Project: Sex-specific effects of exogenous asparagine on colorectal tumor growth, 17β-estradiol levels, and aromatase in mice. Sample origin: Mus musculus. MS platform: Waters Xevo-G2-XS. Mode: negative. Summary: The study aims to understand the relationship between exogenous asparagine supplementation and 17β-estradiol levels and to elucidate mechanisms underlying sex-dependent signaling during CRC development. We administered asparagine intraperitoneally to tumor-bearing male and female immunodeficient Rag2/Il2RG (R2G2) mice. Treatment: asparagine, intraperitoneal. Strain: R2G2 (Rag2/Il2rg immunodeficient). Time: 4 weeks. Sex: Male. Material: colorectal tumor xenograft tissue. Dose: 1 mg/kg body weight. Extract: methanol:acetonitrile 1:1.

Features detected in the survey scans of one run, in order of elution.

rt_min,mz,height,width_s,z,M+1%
2.52,972.626,2.0e4,4,1,49
2.52,942.580,1.6e4,4,1,70
2.52,306.055,1.4e4,3,1,10
2.52,124.990,1.4e4,6,-,-
2.53,487.132,2.5e5,3,1,15
2.53,289.065,1.7e4,3,1,11
2.53,243.062,1.9e6,7,1,8
2.53,200.055,1.2e5,4,1,9
2.53,507.274,8.8e4,2,1,22
2.53,243.343,3.6e4,5,-,-
2.53,673.484,1.8e4,4,-,-
2.53,110.023,1.6e4,5,-,-
2.55,483.271,7.7e4,2,1,18
2.56,1038.614,1.8e4,4,1,50
2.56,1012.603,1.5e4,6,1,45
2.57,481.256,1.3e4,2,1,25
2.59,523.108,2.1e4,4,1,21
2.59,279.342,4.7e4,3,1,6
2.60,279.040,2.3e6,5,1,9
2.60,111.019,3.8e4,8,1,5
2.61,282.038,5.4e4,4,-,-
2.61,794.545,4.8e4,8,1,39
2.61,281.206,4.0e4,6,-,-
2.61,768.531,3.4e4,8,1,36
2.61,792.533,1.4e4,7,1,44
2.61,770.541,1.4e4,5,-,-
2.62,396.070,1.3e4,5,1,16
2.63,92.025,2.2e4,4,1,5
2.64,135.029,6.2e5,4,1,4
2.69,326.110,1.4e4,6,1,16
2.70,302.380,3.6e4,6,-,-
2.70,266.088,4.2e4,6,1,12
2.70,312.093,1.6e4,6,1,17
2.71,302.066,2.0e6,7,1,9
2.71,152.002,5.4e5,8,1,3
2.72,166.017,3.3e4,10,1,6
2.72,236.090,1.7e4,3,1,14
2.76,283.263,1.6e4,4,1,19
2.76,462.332,1.5e4,3,1,27
2.78,281.247,1.3e4,4,1,20
